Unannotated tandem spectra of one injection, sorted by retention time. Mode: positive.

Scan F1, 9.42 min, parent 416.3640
83.0848,4 150.0664,7
151.0748,97 152.0801,5
177.0885,10 178.0959,4
191.1062,25 205.1245,6
416.3647,100

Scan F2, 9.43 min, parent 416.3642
119.0853,4 150.0702,3
151.0755,63 152.0824,4
163.0733,6 177.0919,15
191.1078,14 192.1125,6
205.1223,6 416.3647,100

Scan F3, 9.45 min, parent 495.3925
98.9839,100 116.9924,9
267.1723,14 435.3628,26
436.3644,9 457.3365,6

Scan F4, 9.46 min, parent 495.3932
98.9841,100 116.9947,11
255.2270,5 267.1724,24
268.1757,5 435.3613,19
493.2278,5

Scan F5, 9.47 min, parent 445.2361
227.2012,7 255.2327,8
262.1476,8 300.1966,8
311.1695,7 341.1913,7
399.2393,10 399.2665,13
443.3267,40 445.2382,100

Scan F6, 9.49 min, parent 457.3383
97.0993,100 119.0803,97
200.2065,64 299.2739,67
393.2919,52 455.1827,73
455.4001,64

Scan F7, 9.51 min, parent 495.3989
98.9836,100 116.9956,14
267.1677,13 268.1764,7
435.3585,21 436.3643,8
457.3395,8 493.2213,6
493.5463,5

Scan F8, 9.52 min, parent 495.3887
87.0430,4 98.9839,100
116.9935,6 267.1692,15
435.3599,18

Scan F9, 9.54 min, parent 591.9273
168.1046,54 227.1950,43
255.2316,98 283.2618,98
310.3099,100 311.3036,67
435.3589,41 544.8798,51
589.4172,55 591.9341,52

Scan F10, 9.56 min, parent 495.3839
98.9840,100 116.9962,15
267.1740,19 435.3575,26
436.3692,7 457.3485,6
493.2249,6

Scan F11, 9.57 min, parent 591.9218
117.0956,64 133.0818,85
199.1784,51 283.2618,99
310.2379,52 311.2899,83
385.3160,46 427.3719,58
590.3520,48 591.9252,100

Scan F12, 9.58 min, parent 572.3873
175.1348,11 199.1708,10
227.2041,21 421.4017,11
427.3199,12 516.7159,10
569.3095,22 569.4075,15
570.3217,11 572.3925,100

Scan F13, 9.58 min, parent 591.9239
87.0456,34 121.1011,43
231.2057,34 309.3246,39
532.4000,43 574.8721,51
589.3588,56 589.4285,76
589.9785,51 591.9302,100

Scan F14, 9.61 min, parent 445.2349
98.9819,6 165.1609,6
179.1040,5 227.1973,7
311.1862,5 341.1897,9
441.3850,11 442.3393,8
443.3049,42 445.2381,100

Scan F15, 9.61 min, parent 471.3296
101.0414,8 119.9425,9
161.0419,6 424.3074,5
451.4438,7 469.3204,9
469.3506,12 469.3844,5
471.3267,100

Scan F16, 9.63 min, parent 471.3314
90.9695,12 237.1548,12
289.1275,6 291.2191,6
315.1228,6 427.2682,14
469.3094,9 469.3706,5
469.4178,6 471.3315,100

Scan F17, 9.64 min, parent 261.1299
87.0431,6 179.0446,5
216.1099,10 246.0653,11
261.1282,100

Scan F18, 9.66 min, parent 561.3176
87.0410,6 124.0865,22
282.2787,12 283.2617,6
310.3011,6 516.3190,7
558.0397,6 559.3842,100
559.5212,7 561.3231,74

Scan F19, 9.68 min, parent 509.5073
157.1215,13 215.1642,13
253.2632,18 254.2451,46
269.1093,14 271.2782,22
281.2971,20 282.2885,56
299.3085,18 509.5045,100

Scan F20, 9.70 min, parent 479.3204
98.9851,100 116.9963,6
213.1406,7 227.1969,6
250.2884,6 267.1729,11
311.1262,9 329.1428,7
435.3633,21 479.3205,63

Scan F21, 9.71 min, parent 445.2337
165.0862,14 188.0804,22
329.2605,12 399.2225,13
399.3646,20 404.9691,17
423.7416,34 443.2139,17
443.2975,100 443.3349,84

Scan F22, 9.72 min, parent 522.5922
98.9829,5 112.0499,6
194.0794,5 271.3142,6
311.2947,5 403.2723,5
438.1415,5 479.3305,7
486.9918,6 522.5978,100

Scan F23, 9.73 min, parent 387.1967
89.0597,4 208.8524,4
384.4276,4 385.2609,20
385.3232,5 387.1969,100

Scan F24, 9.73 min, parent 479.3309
87.0453,9 98.9843,100
124.9400,21 142.9472,6
267.1750,9 407.8120,7
435.3614,12 436.3672,9
477.4121,6 479.3256,68

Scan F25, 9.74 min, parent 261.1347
147.0731,9 261.1319,100

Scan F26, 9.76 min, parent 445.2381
117.0688,4 140.0459,7
375.2094,5 399.2259,4
443.2007,5 443.2952,24
443.4418,5 445.2404,100

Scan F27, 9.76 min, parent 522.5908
155.0836,45 177.1093,35
225.0425,40 293.1450,33
311.1436,47 409.2208,33
435.8475,29 460.0770,37
461.2397,50 479.3227,100

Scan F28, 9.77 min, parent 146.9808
86.0964,7 122.9681,13
123.9640,100 133.9431,4
146.9811,30

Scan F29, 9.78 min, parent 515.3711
136.0410,76 177.1116,67
190.0724,67 275.2792,52
395.2391,64 472.2963,71
489.8173,76 513.3512,62
513.3827,100 513.5110,48

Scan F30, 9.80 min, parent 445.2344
139.0774,18 184.8894,22
299.1736,18 341.2004,18
342.2017,17 352.0182,27
399.2337,34 442.3578,17
443.2979,59 443.3402,100

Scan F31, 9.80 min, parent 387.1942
139.0768,6 341.1889,9
371.2272,8 372.2516,9
384.1015,4 385.2079,4
385.2612,8 385.2901,24
387.1982,100

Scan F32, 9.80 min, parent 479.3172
98.9839,100 124.9373,27
151.1481,11 228.2226,13
252.0528,10 267.1701,12
268.1835,15 311.1360,21
435.3557,42 436.3666,19

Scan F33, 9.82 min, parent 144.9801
121.9662,100 127.9716,5
131.9597,20 144.9838,12

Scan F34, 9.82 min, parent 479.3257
98.9855,100 116.9904,10
124.9381,15 230.2522,10
267.1733,19 311.1310,14
413.9222,10 435.3528,20
477.3208,10 479.3260,86

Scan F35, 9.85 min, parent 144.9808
121.9662,100 131.9608,46
144.9829,65

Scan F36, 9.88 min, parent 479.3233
98.9843,43 124.9409,9
227.2002,10 267.1790,12
309.2470,8 311.1390,10
337.2341,10 348.1718,11
435.3665,11 479.3251,100

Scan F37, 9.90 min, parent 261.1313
107.0841,84 121.0643,74
170.8173,100

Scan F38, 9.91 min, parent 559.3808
88.0475,5 124.0874,16
141.1665,9 282.2737,5
429.0562,6 457.2651,10
469.3010,7 515.3189,7
556.3689,7 559.3836,100

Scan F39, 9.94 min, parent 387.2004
188.0834,3 341.1945,18
348.2384,5 360.2225,6
371.2314,12 385.2226,5
385.2580,14 385.2890,11
387.1971,100

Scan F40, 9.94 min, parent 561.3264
124.0879,5 224.1192,5
281.2622,5 469.3211,7
515.3182,7 559.3793,100
559.4371,6 559.5220,19
559.7679,6 561.3301,94

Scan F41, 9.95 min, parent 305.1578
80.9492,8 113.0597,7
185.1147,5 211.9361,7
262.1874,5 303.1441,14
305.1569,100

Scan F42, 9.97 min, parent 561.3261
124.0857,7 252.2605,4
269.1385,7 310.3145,5
457.2834,9 477.4809,5
515.3237,20 559.3797,86
559.5157,7 561.3251,100

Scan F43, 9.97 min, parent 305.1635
80.9482,45 162.9015,26
303.1111,48 303.1479,100
303.2019,34 303.2821,48

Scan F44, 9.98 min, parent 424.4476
85.1002,5 89.0594,5
133.0875,5 142.0745,5
200.2035,7 203.1289,5
321.1602,5 422.2002,5
422.2526,6 424.4499,100

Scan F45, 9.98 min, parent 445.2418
187.1479,12 399.2354,8
400.2484,8 442.4432,5
443.2991,22 445.2372,100

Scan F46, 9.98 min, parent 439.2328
87.0462,10 98.9839,100
99.0718,11 100.9878,37
116.9929,8 122.1048,10
175.1302,10 421.3381,8
423.3307,8 437.2419,42

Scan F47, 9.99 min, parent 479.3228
96.0437,5 98.9837,35
124.9379,8 127.1132,6
154.8275,7 180.0393,5
311.1297,9 359.2293,5
435.3539,10 479.3250,100

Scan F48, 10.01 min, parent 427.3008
188.9141,8 190.8980,10
206.1220,9 289.1021,7
370.2533,6 408.9851,8
424.4478,32 425.2156,9
425.4560,22 427.3032,100

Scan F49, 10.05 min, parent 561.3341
171.1380,6 282.2821,7
515.3123,10 516.3334,8
558.3818,6 558.5057,6
559.3088,9 559.3799,89
559.5146,29 561.3266,100

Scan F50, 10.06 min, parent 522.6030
133.0859,5 161.1345,6
185.1536,4 213.1022,3
268.2674,5 381.1493,4
451.3712,3 479.3294,11
480.3391,3 522.5978,100

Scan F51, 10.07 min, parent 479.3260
98.9824,7 118.0866,4
124.9399,8 157.1183,5
239.7819,4 311.1357,7
365.1945,4 435.3601,11
476.4962,4 479.3271,100

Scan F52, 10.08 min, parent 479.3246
98.9840,26 116.9943,5
227.2027,8 257.2257,7
271.1440,5 311.1380,7
398.9757,5 435.3563,7
441.3387,6 479.3239,100

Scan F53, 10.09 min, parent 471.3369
85.0273,6 92.0563,6
175.1385,7 221.0005,4
230.2505,5 350.0876,8
432.0381,5 468.5400,6
469.2776,7 471.3305,100

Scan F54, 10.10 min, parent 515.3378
89.0535,54 123.0405,56
256.2719,100 287.1393,57
413.8300,44 457.3468,79
468.3107,44 469.3162,43
497.4062,48 513.2584,49

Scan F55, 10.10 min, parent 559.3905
87.0432,7 88.0466,5
117.8421,4 226.1115,5
230.2059,5 457.2781,6
515.3434,7 556.3652,12
557.3632,10 559.3853,100

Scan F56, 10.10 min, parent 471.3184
212.2424,100 284.2664,73
337.1913,46 353.1626,49
360.9734,95 375.1669,68
387.1732,73 468.2622,68
469.3763,78

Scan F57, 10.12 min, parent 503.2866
87.0417,6 169.0818,6
195.0850,7 341.1880,6
341.3050,7 357.2683,7
400.2366,5 457.2780,13
501.3393,14 503.2821,100

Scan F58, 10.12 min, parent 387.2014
119.0867,3 205.0509,6
341.1858,10 342.1951,3
385.1574,3 385.1974,5
385.2512,13 385.2810,7
387.1985,100

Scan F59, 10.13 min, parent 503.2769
120.0930,83 226.9576,100
311.2901,56 331.0367,59
387.2592,61 457.2751,63
458.2735,73 469.3131,63
500.4702,81 501.4855,81

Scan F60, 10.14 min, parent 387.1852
119.0843,14 251.2301,16
327.2913,14 340.0939,23
341.1894,14 371.2326,14
384.7680,19 384.8235,12
385.2540,100

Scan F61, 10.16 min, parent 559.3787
87.0454,5 88.0461,5
133.0849,7 304.2200,5
422.3141,6 515.3217,5
516.3130,5 556.3864,5
557.3735,18 559.3811,100

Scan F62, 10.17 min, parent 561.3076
209.0803,5 411.2791,5
474.2765,4 515.2368,5
515.3270,10 516.3192,10
520.3716,6 558.4738,5
559.3796,100 559.5118,19

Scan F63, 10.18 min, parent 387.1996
119.0891,9 137.0623,5
168.0735,6 212.8924,7
283.1486,7 285.1632,5
341.2008,14 385.2516,21
385.2913,7 387.1959,100

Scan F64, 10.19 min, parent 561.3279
457.2791,5 516.3115,8
543.3948,4 558.4222,7
559.1535,5 559.3790,100
559.5129,15 561.3281,84

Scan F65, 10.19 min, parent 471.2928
149.1345,77 184.8864,73
283.2683,60 419.2491,60
427.1906,63 428.2699,70
453.3090,100 469.2009,63
469.3447,97 469.3881,73

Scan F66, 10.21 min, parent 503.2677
171.0236,62 320.1462,74
341.1955,57 457.2191,57
457.2791,100 458.2791,83
501.1880,57 501.3302,86
501.3619,95 501.5177,69

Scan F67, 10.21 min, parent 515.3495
91.0501,5 171.1417,5
312.3238,4 349.8889,6
473.2788,4 510.7199,5
512.4724,10 513.3046,5
513.4044,4 515.3554,100

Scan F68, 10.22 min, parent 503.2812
137.0966,5 161.1374,6
227.1642,7 299.1179,7
415.2126,5 456.3289,7
457.2709,25 458.2711,7
501.3762,5 503.2862,100

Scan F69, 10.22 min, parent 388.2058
177.0974,46 240.1003,83
283.1457,54 342.2018,51
385.2974,46 386.3128,100

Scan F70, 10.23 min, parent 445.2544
107.9727,31 307.2552,14
308.6983,28 341.2019,19
399.2314,82 401.2373,13
426.9869,15 429.7154,28
443.3057,100

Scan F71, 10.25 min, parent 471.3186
103.0391,65 229.2164,88
302.9607,85 304.9722,71
450.8104,100 451.3610,59
454.9848,82 468.2738,62
468.9900,62 469.3088,59

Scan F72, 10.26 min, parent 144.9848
121.9647,100 131.9617,10

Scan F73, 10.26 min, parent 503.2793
225.1142,9 283.1519,5
311.3010,5 320.1227,6
364.9870,7 443.4304,6
457.2904,10 488.5248,5
501.3486,8 503.2797,100

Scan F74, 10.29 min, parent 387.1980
251.0051,2 338.3680,3
341.1742,6 342.9350,3
371.2295,3 372.3475,5
385.2560,13 385.3496,2
387.1978,100

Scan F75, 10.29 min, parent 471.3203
130.9991,91 200.9558,87
277.0690,53 288.2133,78
330.6541,81 385.4670,100
443.2084,84 468.2656,69
469.2999,50 469.4068,56

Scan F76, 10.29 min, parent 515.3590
90.9775,6 190.8968,5
256.2610,5 257.2734,8
512.3004,7 512.3411,5
512.5144,10 513.1414,6
513.5165,7 515.3572,100

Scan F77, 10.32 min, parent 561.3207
88.0504,5 155.0322,5
238.1563,6 310.3076,10
457.2725,5 515.3094,14
516.3502,6 559.3855,97
559.5182,33 561.3262,100

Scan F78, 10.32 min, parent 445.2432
87.0484,4 273.2671,4
283.1492,4 341.1924,6
341.9808,5 389.2463,3
399.2491,3 427.2252,4
443.3016,38 445.2396,100

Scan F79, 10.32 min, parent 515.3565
283.2350,5 382.9769,7
461.2729,5 469.3111,13
489.8300,7 512.4031,5
513.0251,10 513.3398,7
513.4957,12 515.3515,100

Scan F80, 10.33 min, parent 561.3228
173.1424,7 283.1251,6
324.9613,6 341.1960,10
427.2191,8 479.3292,8
559.3218,8 559.3831,97
559.5305,28 561.3214,100

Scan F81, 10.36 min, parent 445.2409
166.9317,5 341.1855,6
353.1815,10 353.6781,22
390.2191,5 390.7126,5
399.2323,22 443.2957,25
443.3313,14 445.2404,100

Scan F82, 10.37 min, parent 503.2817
81.0707,7 268.9806,7
284.1185,7 311.2888,8
457.2762,10 458.2783,9
501.2932,14 501.3340,8
501.3819,8 503.2805,100

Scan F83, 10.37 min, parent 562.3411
310.3138,31 513.1651,10
513.3810,9 515.3165,23
559.3813,100 559.5108,47
559.8688,9 560.3886,45
560.4341,15 560.5242,15

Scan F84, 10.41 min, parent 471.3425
89.0542,67 147.1238,80
169.0722,75 231.1008,72
306.8157,72 386.3701,80
386.9880,62 427.9996,80
451.3271,100 469.4326,62

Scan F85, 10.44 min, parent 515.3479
79.0234,3 239.1247,3
412.2695,4 427.2646,4
467.3510,3 469.3251,4
512.5031,4 513.3374,7
513.3836,11 515.3527,100

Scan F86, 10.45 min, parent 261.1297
90.9751,8 144.0821,7
185.2342,13 189.0513,9
228.8888,5 259.1163,6
261.1314,100

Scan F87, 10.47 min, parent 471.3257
210.1313,6 240.1646,7
251.0437,6 300.9641,6
406.0868,6 468.3560,7
469.2088,8 469.3166,12
469.3662,9 471.3292,100

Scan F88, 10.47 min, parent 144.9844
121.9658,100 123.9702,7
131.9632,32 144.9818,43

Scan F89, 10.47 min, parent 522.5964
163.9456,6 197.1906,4
331.8415,4 416.9677,5
477.8685,4 478.9828,4
479.3225,10 480.3186,6
520.6046,4 522.6010,100

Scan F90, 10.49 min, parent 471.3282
144.0640,6 192.1198,5
268.9956,7 301.0063,6
408.2649,6 430.9813,5
468.3777,5 468.9856,9
469.3550,6 471.3301,100

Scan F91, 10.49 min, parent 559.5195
168.8170,1 235.9767,1
398.3925,1 452.1898,1
484.0069,1 515.3228,2
556.3657,1 557.3481,1
557.4329,1 559.5179,100

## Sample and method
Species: Homo sapiens
MS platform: maXis
Study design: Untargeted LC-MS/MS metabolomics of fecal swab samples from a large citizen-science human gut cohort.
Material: feces
Extract: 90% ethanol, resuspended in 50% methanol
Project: AmericanGut3K dataset
Repository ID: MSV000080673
